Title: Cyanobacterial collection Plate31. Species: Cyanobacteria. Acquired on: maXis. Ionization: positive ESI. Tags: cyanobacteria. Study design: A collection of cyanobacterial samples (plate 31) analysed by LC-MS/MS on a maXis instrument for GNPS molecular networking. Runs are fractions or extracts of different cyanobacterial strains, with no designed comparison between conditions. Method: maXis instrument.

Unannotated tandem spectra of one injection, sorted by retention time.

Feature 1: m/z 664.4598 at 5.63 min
mz,intensity
664.4597,100
233.1934,63
133.0929,48
647.4402,41
647.4200,39
648.4355,32
223.1007,31
552.3119,30
610.3373,25
226.9580,24
345.1675,24
348.2656,24
657.6401,24
231.1872,24

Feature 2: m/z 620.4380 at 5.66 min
mz,intensity
620.4366,100
603.4117,64
604.4214,23
233.1952,21
133.0961,18
278.2158,17
177.1210,17
231.1024,16
480.1496,16
510.5954,16
139.0718,16
147.0786,16
155.0657,15
149.0945,15

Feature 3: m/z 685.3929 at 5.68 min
mz,intensity
685.3900,100
354.2348,12
575.9030,10
341.1786,8
199.1008,8
453.9115,8
369.1650,7
156.9700,7
345.2008,7
458.2468,7
531.1802,7
282.9799,6
560.1129,6
604.6520,6

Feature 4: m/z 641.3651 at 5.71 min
mz,intensity
641.3657,100
333.1984,12
211.0702,8
487.2667,8
275.1799,8
317.1767,8
165.0506,7
401.2350,7
293.2174,7
307.1867,7
351.1498,7
375.1659,7
347.1372,6
638.8610,6

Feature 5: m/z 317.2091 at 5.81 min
mz,intensity
317.2086,100
315.1913,16
105.0688,6
274.1873,5
133.0962,5
299.1890,4
58.0552,4
187.1447,4
177.0538,4
111.0415,4
92.0667,4
68.1022,4
121.0583,4
275.0944,4

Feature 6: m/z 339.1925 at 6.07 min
mz,intensity
339.1916,100
300.1843,10
199.0811,9
217.8288,9
137.0606,8
140.0852,8
323.1236,8
119.0823,8
241.8533,8
248.2180,8
299.1578,8
336.1640,8
337.2413,8
266.0880,8

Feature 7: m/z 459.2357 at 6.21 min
mz,intensity
399.2105,100
339.1951,34
400.2112,32
459.2382,21
311.1952,12
340.1949,10
157.0922,10
280.8013,10
381.1263,10
151.1111,9
245.1269,8
287.2277,8
321.1842,8
109.1126,8

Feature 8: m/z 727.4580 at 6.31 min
mz,intensity
727.4645,100
487.0104,11
666.8245,10
653.3823,9
725.4506,9
399.2651,9
609.0533,8
369.1772,8
677.9614,8
437.1474,8
131.0857,8
463.2375,8
263.1716,8
413.2607,8

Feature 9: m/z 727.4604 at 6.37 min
mz,intensity
727.4600,100
629.4788,3
316.1674,3
505.3024,3
725.5614,3
423.0637,3
632.8889,3
483.2815,3
569.9196,3
123.0856,3
377.2195,3
386.8628,3
410.1139,3
226.9507,2

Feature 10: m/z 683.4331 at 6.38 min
mz,intensity
683.4336,100
245.0986,3
681.8778,3
331.1561,3
277.1478,3
470.9745,3
311.9385,3
363.8080,3
421.1419,3
393.2264,3
591.8203,3
242.1475,3
265.1085,3
522.0593,3

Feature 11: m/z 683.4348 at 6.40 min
mz,intensity
683.4321,100
669.2510,3
171.0629,2
274.1509,2
681.3360,2
557.3091,2
323.1183,2
158.9686,2
175.0784,2
285.1098,2
580.1807,2
271.1538,2
96.0484,2
413.2234,2

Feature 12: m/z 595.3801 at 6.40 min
mz,intensity
595.3784,100
313.2008,13
347.1707,9
483.2641,8
237.1503,8
515.3329,8
301.1611,8
321.2018,8
181.0885,8
301.1360,8
317.1945,8
537.7458,8
193.0479,7
282.9731,7

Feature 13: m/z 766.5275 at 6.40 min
mz,intensity
479.2607,100
170.1262,34
441.0876,29
282.8493,28
220.0670,28
387.0978,28
290.0407,27
158.9586,26
461.2681,26
492.8667,26
562.9142,26
226.9446,25
247.2060,25
335.2598,25

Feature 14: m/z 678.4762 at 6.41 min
mz,intensity
678.4808,100
259.0513,16
291.2314,16
675.3661,15
661.4544,15
248.2182,13
529.1317,12
177.1279,12
477.2322,11
597.3093,11
199.0908,11
115.0599,11
407.1088,11
61.9333,10

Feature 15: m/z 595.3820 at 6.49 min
mz,intensity
595.3823,100
509.2797,4
489.6521,3
510.2834,3
259.9111,3
515.8222,3
560.8187,3
98.0328,3
480.1552,3
128.0659,3
480.2705,3
295.7603,2
365.1197,2
156.9928,2

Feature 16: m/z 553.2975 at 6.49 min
mz,intensity
553.2997,100
551.3553,54
388.2665,5
191.0100,4
215.1003,4
315.0898,4
419.3152,4
286.1734,4
421.9112,4
359.0340,3
344.0377,3
313.2096,3
343.8753,3
520.8835,3

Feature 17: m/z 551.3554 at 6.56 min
mz,intensity
551.3509,100
199.0964,7
112.0252,5
165.1018,5
338.7784,5
493.1188,5
279.8982,5
245.1050,5
491.6747,5
84.0418,5
549.3152,5
386.7456,5
193.0978,4
224.2050,4

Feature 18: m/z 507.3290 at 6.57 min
mz,intensity
507.3290,100
505.3307,8
487.2363,5
190.8504,5
451.9802,5
111.0418,5
504.3605,5
389.8046,5
421.0931,4
422.2351,4
269.0083,4
313.2195,4
105.0733,4
450.2513,4

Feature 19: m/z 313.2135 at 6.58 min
mz,intensity
313.2165,100
267.1153,9
207.1078,9
157.0923,9
191.1008,8
281.2186,8
295.1046,8
257.1332,8
171.0908,7
251.2031,7
160.9826,7
188.1192,7
66.0759,7
202.7799,7

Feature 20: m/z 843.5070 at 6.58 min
mz,intensity
843.5049,100
295.1626,13
479.2578,10
798.3277,10
151.0770,9
195.1444,9
585.3414,9
461.2581,8
129.8920,8
715.8171,8
221.1877,8
312.7585,8
121.0583,7
169.0999,7

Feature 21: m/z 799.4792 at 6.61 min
mz,intensity
799.4813,100
479.2639,12
766.4752,9
424.1744,8
752.2380,8
795.5347,8
165.1327,8
295.1100,7
677.3649,7
220.1145,7
324.1732,7
448.2184,7
644.5287,7
305.1430,7

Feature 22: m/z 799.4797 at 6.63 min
mz,intensity
799.4837,100
797.4949,11
430.9230,8
461.2512,7
160.0822,7
677.0380,6
133.9793,6
757.3497,6
790.4010,6
179.1441,6
331.1800,6
418.8499,6
777.0514,5
271.0261,5

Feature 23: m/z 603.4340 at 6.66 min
mz,intensity
313.2122,100
315.2274,54
314.2196,30
564.3793,9
314.9973,8
198.2033,8
128.9528,8
301.1509,8
316.2297,8
349.2209,8
387.9874,8
225.1746,7
476.3652,7
601.1094,7

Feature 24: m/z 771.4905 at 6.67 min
mz,intensity
479.2601,100
480.2653,52
315.2302,51
313.2159,45
461.2527,35
341.2087,21
771.4888,19
462.2544,17
316.2303,13
327.1043,11
379.1659,11
475.2129,11
769.4606,10
293.0994,10

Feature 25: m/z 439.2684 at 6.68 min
mz,intensity
221.1894,100
439.2722,24
207.1730,24
139.0728,14
222.1951,14
109.0648,12
371.1487,12
123.0780,12
151.1515,11
319.2251,11
179.0999,10
165.0840,9
185.0796,9
437.2580,8

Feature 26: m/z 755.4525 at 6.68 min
mz,intensity
755.4550,100
479.2626,16
751.4943,10
752.4810,9
480.2416,9
684.5056,9
227.1501,8
685.2295,8
461.2319,8
161.0179,8
171.8570,8
257.1140,7
284.9252,7
418.8460,7

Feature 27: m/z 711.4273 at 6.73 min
mz,intensity
711.4255,100
341.2612,11
250.1376,6
342.2008,6
248.9429,6
257.1487,6
663.2095,5
677.7419,5
203.0999,5
226.9558,5
473.3486,5
707.4591,5
363.1780,5
266.1464,5

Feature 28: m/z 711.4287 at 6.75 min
mz,intensity
711.4236,100
479.2581,16
620.1863,9
465.7719,9
514.7687,8
301.2097,8
221.1817,8
325.1915,8
384.2254,8
652.4092,8
691.4274,8
147.1157,7
387.2704,7
425.2078,7

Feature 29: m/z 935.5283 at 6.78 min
mz,intensity
479.2596,100
480.2617,28
461.2514,19
481.2696,13
462.2667,12
317.2165,11
380.1706,8
438.3121,8
333.6654,7
388.2105,6
476.2519,6
425.1128,6
379.1603,6
641.2777,6

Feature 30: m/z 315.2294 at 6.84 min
mz,intensity
315.2271,100
313.2122,12
197.0336,5
248.1146,5
191.0895,4
177.8835,4
265.1473,4
299.1542,4
217.1332,4
313.6879,4
271.1570,4
273.0348,4
213.9629,4
283.7805,4

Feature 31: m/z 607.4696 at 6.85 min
mz,intensity
315.2293,100
316.2287,16
317.2336,12
313.2076,7
150.8982,6
174.9993,6
391.1493,5
276.2076,5
286.9980,5
587.2440,5
314.2098,5
265.9906,4
144.9294,4
223.1274,4

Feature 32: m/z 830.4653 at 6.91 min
mz,intensity
830.4679,100
731.4082,16
470.2231,14
827.5168,14
646.3497,12
288.9261,11
468.8831,10
553.1505,9
583.2877,9
88.0049,9
407.1538,9
389.9978,9
452.2242,9
279.1367,9

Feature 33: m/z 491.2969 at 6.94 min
mz,intensity
491.2954,100
241.1007,14
243.1224,14
143.0904,13
325.6763,13
217.1071,10
439.2925,10
213.0849,10
341.2032,10
209.0485,9
365.1497,9
380.1659,9
488.3224,9
284.1666,9

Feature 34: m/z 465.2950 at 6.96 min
mz,intensity
465.2917,100
463.2928,11
309.1648,10
440.1733,10
209.0323,9
204.1085,9
142.1257,8
393.0930,8
294.1398,8
339.1306,8
373.2454,8
208.1661,7
172.0763,7
175.1208,7

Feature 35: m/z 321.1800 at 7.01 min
mz,intensity
321.1808,100
123.0527,7
177.1575,6
95.0234,6
217.1864,5
216.8200,5
205.1591,5
159.1119,5
145.0640,5
196.1216,4
319.2267,4
303.8964,4
255.9380,4
193.1534,4

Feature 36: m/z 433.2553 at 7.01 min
mz,intensity
433.2563,100
431.2861,27
315.1653,18
321.1760,13
334.1826,9
339.8897,8
149.1336,8
136.9206,8
195.1306,8
117.0691,7
235.1721,7
413.0218,7
184.0928,7
191.7976,7

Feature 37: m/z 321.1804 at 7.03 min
mz,intensity
321.1800,100
319.1564,8
95.0836,6
285.0230,6
151.0746,5
226.8296,5
294.8504,5
316.1716,5
278.2101,4
215.0273,4
239.1102,4
312.3401,4
319.2271,4

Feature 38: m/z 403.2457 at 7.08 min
mz,intensity
403.2473,100
210.1289,13
333.1789,11
348.0987,9
166.8789,8
341.2079,8
253.7741,8
212.7799,7
150.1219,7
317.2409,7
401.2817,7
151.0744,7
255.1710,7
363.2619,7

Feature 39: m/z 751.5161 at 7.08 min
mz,intensity
751.5156,100
376.3739,10
335.1799,8
394.1391,8
179.1415,8
542.1304,8
472.2501,8
749.3285,7
667.3479,7
747.8554,7
62.9667,7
271.3114,7
357.1955,7
385.3654,7

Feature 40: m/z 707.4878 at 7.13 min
mz,intensity
707.4889,100
235.1230,9
493.2733,9
477.2679,8
132.9861,7
443.2815,7
401.9738,7
591.0907,7
690.3036,7
361.2471,7
418.2154,7
342.2238,6
338.1089,6
141.0554,6

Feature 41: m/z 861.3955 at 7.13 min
mz,intensity
493.2786,100
341.2113,29
475.2672,25
494.2823,21
476.2697,19
495.2840,10
342.2143,8
493.3568,7
496.2713,6
393.1920,5
391.1010,5
96.9147,4
207.0793,4
157.0505,4

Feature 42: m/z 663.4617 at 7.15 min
mz,intensity
663.4645,100
321.1789,12
391.1151,10
163.1160,8
191.1148,8
301.7665,8
217.1103,8
179.1178,7
219.0236,7
607.5883,7
392.0995,7
322.1414,7
353.2012,7
275.2169,7

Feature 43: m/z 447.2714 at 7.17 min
mz,intensity
447.2725,100
309.0810,10
421.1959,10
376.1967,10
252.2010,9
221.0517,9
279.2098,9
317.2164,9
443.1474,9
377.4136,8
445.2547,8
172.8919,8
209.1839,8
431.2667,8

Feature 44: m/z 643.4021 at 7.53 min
mz,intensity
341.1782,100
342.1825,23
343.1912,13
641.3932,5
359.1947,5
332.7827,4
311.1482,4
325.1924,3
557.3419,3
165.0225,3
299.1921,3
206.9672,3
340.1497,3
170.9266,3

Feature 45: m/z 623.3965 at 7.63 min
mz,intensity
347.1970,100
623.3956,38
621.3699,23
323.1990,22
348.1948,21
342.1833,16
341.1619,13
335.1849,12
301.2100,10
321.2096,9
495.6064,8
355.1949,8
403.4675,7
511.2442,7

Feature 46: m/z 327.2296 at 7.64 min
mz,intensity
327.2303,100
325.2158,31
215.1265,5
259.0294,4
191.9189,4
310.3663,4
109.1019,4
103.9564,4
276.8205,4
151.0526,4
141.8957,3
142.0119,3
142.8741,3
189.0895,3

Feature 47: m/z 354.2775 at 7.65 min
mz,intensity
354.2748,100
277.1451,9
336.2924,8
251.1997,7
156.1360,7
250.1696,7
268.9531,7
147.0845,7
123.1167,6
316.2104,6
204.8599,6
314.1916,6
331.3027,6
335.3007,6

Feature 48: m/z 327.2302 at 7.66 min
mz,intensity
327.2297,100
325.2114,16
153.0229,2
208.1199,2
227.7924,2
240.1234,2
267.1768,2
215.1203,2
307.2113,2
200.9897,2
164.9919,2
325.1694,2
293.1436,2
241.0773,2

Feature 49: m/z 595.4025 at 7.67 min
mz,intensity
317.1779,100
335.1924,28
318.1794,20
323.1930,8
327.2170,8
336.1907,7
592.3630,7
595.3959,6
459.1805,6
270.1454,6
300.1777,6
324.1980,6
406.2821,6
221.1964,5

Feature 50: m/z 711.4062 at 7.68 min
mz,intensity
711.4048,100
317.1747,38
417.2272,24
181.1207,23
636.3668,21
460.2216,19
709.3944,17
679.4155,16
377.1618,15
409.2481,14
336.1996,14
443.2354,13
709.4637,13
678.4114,12

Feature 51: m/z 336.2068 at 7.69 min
mz,intensity
336.2072,100
185.0140,11
235.1365,11
153.9922,10
170.9985,10
152.9812,8
135.9354,8
310.9239,8
181.0432,7
86.0719,7
212.9223,7
285.7053,7
197.0088,7
124.9920,7

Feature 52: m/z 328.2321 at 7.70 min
mz,intensity
328.2356,100
326.2179,32
304.3057,21
325.2030,20
321.8125,18
239.0915,18
303.2376,17
89.0629,17
312.2202,16
156.9826,15
302.2089,15
215.9737,15
248.9527,15
286.3145,15

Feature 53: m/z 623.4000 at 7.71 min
mz,intensity
347.1971,100
323.1967,86
623.3940,37
348.2020,21
324.2113,15
621.3789,14
342.1884,12
336.2111,11
325.2144,10
263.1327,9
197.1346,9
402.2809,9
338.2149,9
132.0513,9

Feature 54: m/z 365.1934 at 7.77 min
mz,intensity
325.2125,100
365.1947,31
326.2150,18
343.2266,15
257.2233,9
299.2037,8
317.1838,8
129.0726,8
158.9441,7
184.9955,7
191.1839,7
261.8499,7
144.1190,6
251.0429,6

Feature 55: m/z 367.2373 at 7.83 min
mz,intensity
367.2390,100
325.2139,23
172.1181,12
327.2267,11
326.2186,8
141.0063,8
364.9521,8
157.8191,7
116.0549,7
303.1940,7
240.8273,7
331.0609,7
341.1567,7
345.2235,7

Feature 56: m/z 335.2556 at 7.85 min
mz,intensity
335.2546,100
174.0846,10
172.9966,9
302.9153,8
235.1291,8
188.9992,8
303.1716,8
318.6891,8
142.0783,7
251.0549,7
261.2249,7
310.0298,7
199.0085,7
126.9870,7

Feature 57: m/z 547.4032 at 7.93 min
mz,intensity
293.1783,100
311.1884,71
329.2064,29
312.1922,25
294.1803,21
545.3711,17
313.1918,13
547.3992,11
247.1754,8
400.1918,8
281.2285,7
148.0733,7
306.0754,7
58.9885,7

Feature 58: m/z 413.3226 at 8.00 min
mz,intensity
413.3239,100
367.1941,11
313.1770,9
293.1814,8
299.1960,7
385.2249,6
411.2559,6
317.2020,6
131.0081,5
303.1957,5
311.9846,5
146.9879,5
349.2283,5
210.0944,5

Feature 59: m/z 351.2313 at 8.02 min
mz,intensity
351.2268,100
349.2097,36
141.1284,9
251.0735,8
349.1568,8
207.1277,8
113.0979,8
235.1715,8
180.1151,8
267.1638,8
154.0266,8
209.1116,7
231.0299,7
307.7942,7

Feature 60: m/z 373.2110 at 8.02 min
mz,intensity
373.2082,100
327.1611,8
109.0955,8
341.2569,7
314.1889,7
340.9174,7
310.2257,7
353.7207,7
187.0532,7
311.1939,7
371.1640,7
293.1879,6
365.8229,6
188.9880,6

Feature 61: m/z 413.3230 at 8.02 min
mz,intensity
413.3228,100
294.8841,8
205.0933,7
184.0952,6
147.1109,6
304.2673,6
128.9523,6
168.0146,6
345.4265,6
141.1639,5
100.9987,5
113.8632,5
222.1387,5
332.7248,5

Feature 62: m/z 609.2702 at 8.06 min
mz,intensity
609.2736,100
550.2603,22
559.2345,17
549.2662,14
531.2341,14
304.2628,12
477.2155,12
532.2407,11
459.2138,11
591.2614,11
486.2161,10
586.9811,10
503.2462,10
505.2442,10

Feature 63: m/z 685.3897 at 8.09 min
mz,intensity
685.3915,100
169.1050,8
385.2247,7
424.8840,7
607.3028,7
341.9435,7
391.1772,7
400.2234,7
246.0897,7
331.1910,7
683.3301,7
353.2044,6
331.2598,6
365.1267,6

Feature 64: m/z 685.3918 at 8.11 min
mz,intensity
685.3909,100
555.4830,8
172.0918,8
683.3946,7
336.2701,7
670.3998,7
338.2035,7
240.8425,6
347.1745,6
117.0517,6
217.0542,6
229.0406,6
334.1120,6
357.0749,6

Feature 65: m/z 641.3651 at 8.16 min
mz,intensity
641.3679,100
333.2399,18
334.2442,8
519.3456,3
298.2061,3
335.2434,3
146.1907,3
575.4227,3
333.2852,3
257.7790,3
593.9113,3
112.9121,2
259.1965,2
331.1710,2

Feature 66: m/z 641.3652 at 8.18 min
mz,intensity
641.3661,100
333.2397,36
334.2402,30
335.2465,6
391.1695,5
529.2284,5
231.0562,4
324.7324,4
273.1240,3
219.0999,3
299.1960,3
336.2451,3
537.2804,3
413.0822,3

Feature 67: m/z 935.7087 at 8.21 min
mz,intensity
327.2289,100
631.4703,64
328.2317,39
632.4708,37
345.2385,10
633.4790,8
325.2103,5
329.2389,4
346.2414,4
233.1338,3
625.4553,3
574.8093,3
287.3166,3
350.2051,3

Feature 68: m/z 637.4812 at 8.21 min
mz,intensity
333.2388,100
335.2537,40
334.2405,13
357.2367,11
149.0632,6
336.2555,6
634.4923,4
337.2669,4
328.2339,4
327.2317,4
634.4597,4
333.1540,4
358.2475,4
477.3710,3

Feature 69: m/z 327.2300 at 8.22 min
mz,intensity
327.2308,100
325.2097,24
319.2041,5
164.0017,4
186.7729,4
153.0279,4
245.2359,3
264.2344,3
269.2433,3
197.8725,3
311.2610,3
70.0124,3
241.8845,3
303.7572,3

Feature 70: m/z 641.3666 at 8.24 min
mz,intensity
335.2537,100
357.2369,26
358.2456,17
336.2606,14
334.2435,13
333.2393,12
359.1715,7
187.1457,6
638.4114,6
327.2279,5
347.2117,5
527.3571,5
254.1165,5
349.1651,5

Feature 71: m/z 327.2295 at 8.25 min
mz,intensity
327.2281,100
325.2087,61
253.1499,5
121.0603,4
250.7991,4
277.0121,4
303.2993,4
289.7323,4
324.2301,4
97.1007,4
309.8190,4
319.1915,4
247.1469,4
197.0421,4

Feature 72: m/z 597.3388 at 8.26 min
mz,intensity
597.3388,100
319.1906,25
337.2041,9
447.1019,5
594.3871,5
197.1287,5
151.1159,4
595.3564,4
228.9562,4
291.1569,4
169.9393,4
514.9128,4
112.0504,4
447.0093,4

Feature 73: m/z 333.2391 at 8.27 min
mz,intensity
333.2375,100
178.1089,10
50.0393,10
261.0375,10
314.2129,9
207.1788,8
322.2436,8
271.1041,8
269.7165,7
319.1974,7
269.2264,7
225.1801,7
275.1630,7
294.1627,7

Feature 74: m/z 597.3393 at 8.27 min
mz,intensity
597.3400,100
215.0790,6
526.2596,5
543.8727,5
337.2070,5
109.0973,5
475.2996,5
537.8279,5
339.1624,5
149.0529,5
189.1272,4
175.1096,4
270.0925,4
319.1939,4

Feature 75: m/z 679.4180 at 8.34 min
mz,intensity
679.4198,100
375.2369,9
149.0634,7
587.9166,7
396.2924,7
204.0918,7
615.2660,6
676.4341,6
503.2884,6
183.1195,6
333.2461,6
376.3224,6
139.0112,5
220.9159,5

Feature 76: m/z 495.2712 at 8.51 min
mz,intensity
495.2715,100
158.0332,7
145.0208,6
202.0568,6
234.0454,5
175.0704,5
121.0998,4
129.0698,4
218.1168,4
135.0757,4
226.9460,4
384.1588,4
455.3245,4
229.1472,4

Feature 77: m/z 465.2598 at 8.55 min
mz,intensity
465.2578,100
463.3522,13
430.3034,12
313.2335,10
441.2758,10
399.2205,10
462.2938,9
164.9586,9
281.1115,9
370.1982,9
260.9705,9
331.2126,9
139.0108,9
157.0261,8

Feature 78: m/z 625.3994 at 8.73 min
mz,intensity
623.2822,100
549.2533,34
531.2372,28
559.2239,24
591.2700,23
560.2438,21
515.2260,20
486.2053,16
487.2030,15
460.2389,12
623.0643,12
533.2396,12
623.4788,11
341.3697,11

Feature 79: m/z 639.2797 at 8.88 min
mz,intensity
639.2783,100
565.2505,78
566.2416,32
465.2250,21
480.2423,21
521.2531,16
493.2582,15
437.1879,15
226.9567,13
301.2197,13
221.1903,10
637.3815,10
537.2449,9
580.2828,9

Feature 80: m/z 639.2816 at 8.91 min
mz,intensity
639.2767,100
565.2427,74
465.2220,26
566.2452,25
503.2439,17
480.2490,11
481.2531,11
567.2477,10
521.2469,9
522.2635,8
504.2369,6
505.2553,6
479.2412,6
479.8264,6

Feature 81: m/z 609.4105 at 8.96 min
mz,intensity
327.2274,100
607.3926,33
328.2304,24
609.4094,16
551.2393,8
607.2949,8
536.5695,8
302.2327,7
527.3293,7
606.4281,7
515.2502,7
323.1809,6
606.8970,6
495.3219,6

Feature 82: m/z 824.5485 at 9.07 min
mz,intensity
824.5480,100
97.0989,6
521.5650,6
505.2946,6
152.1480,5
139.0393,5
570.3961,5
646.7696,5
97.0656,5
301.2126,5
295.0247,5
336.9207,5
312.1924,5
642.3231,5

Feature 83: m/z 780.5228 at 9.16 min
mz,intensity
780.5219,100
200.1661,5
776.5834,5
226.9471,4
328.9093,4
478.2719,4
323.1738,4
223.1499,4
505.2443,4
777.5220,3
271.1508,3
514.1670,3
564.7478,3
470.2838,3

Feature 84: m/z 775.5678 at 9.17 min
mz,intensity
200.1669,100
775.5712,54
641.4343,48
173.0800,42
639.3743,42
199.1205,41
758.5428,41
761.3859,41
243.9441,39
566.2812,39
705.0687,39
315.1773,37
142.9572,36
501.2440,36

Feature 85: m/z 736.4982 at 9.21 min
mz,intensity
736.4916,100
158.9642,11
373.2019,8
205.7803,6
369.1222,6
401.2384,6
329.1253,5
543.6825,5
323.2019,5
382.3113,5
196.8267,5
706.5586,5
273.0279,5
288.9261,5

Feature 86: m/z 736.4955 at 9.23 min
mz,intensity
736.4947,100
200.1662,2
732.5384,2
201.1618,2
733.4573,2
733.5350,2
266.1693,2
666.4614,2
715.5251,2
537.3445,1
158.9612,1
223.1097,1
301.2050,1
329.1945,1

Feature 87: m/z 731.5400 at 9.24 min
mz,intensity
200.1636,100
731.5449,63
714.5201,29
729.4725,24
201.1622,24
729.4282,23
715.5216,18
727.4478,17
158.9642,15
524.1762,15
226.9496,15
233.1852,15
714.4845,15
95.0893,15

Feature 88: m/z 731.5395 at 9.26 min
mz,intensity
200.1627,100
731.5399,84
729.4116,53
182.0781,43
696.8799,43
154.8575,42
371.1636,42
162.1055,41
183.0812,40
424.2024,40
643.3963,40
643.4872,40
714.5121,40
715.5359,38

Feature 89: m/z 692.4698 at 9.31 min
mz,intensity
692.4685,100
357.2411,12
420.8929,6
133.1072,6
689.4107,6
649.9557,6
273.2290,5
200.1666,5
170.1547,5
189.1248,5
368.6527,5
433.2498,5
257.0801,5
573.8701,5

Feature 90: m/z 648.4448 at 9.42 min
mz,intensity
648.4437,100
362.9228,12
226.9457,11
158.9612,11
577.3371,9
475.3030,9
646.3931,9
339.1926,8
264.1504,8
272.2136,8
430.3450,8
282.1805,7
359.2220,7
646.8446,7

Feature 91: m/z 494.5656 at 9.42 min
mz,intensity
494.5663,100
133.0870,15
220.9361,14
210.1029,11
151.0524,10
257.1587,10
262.9646,9
252.8839,9
294.9359,8
405.1478,8
491.8161,8
172.0631,8
292.9564,8
430.1344,8
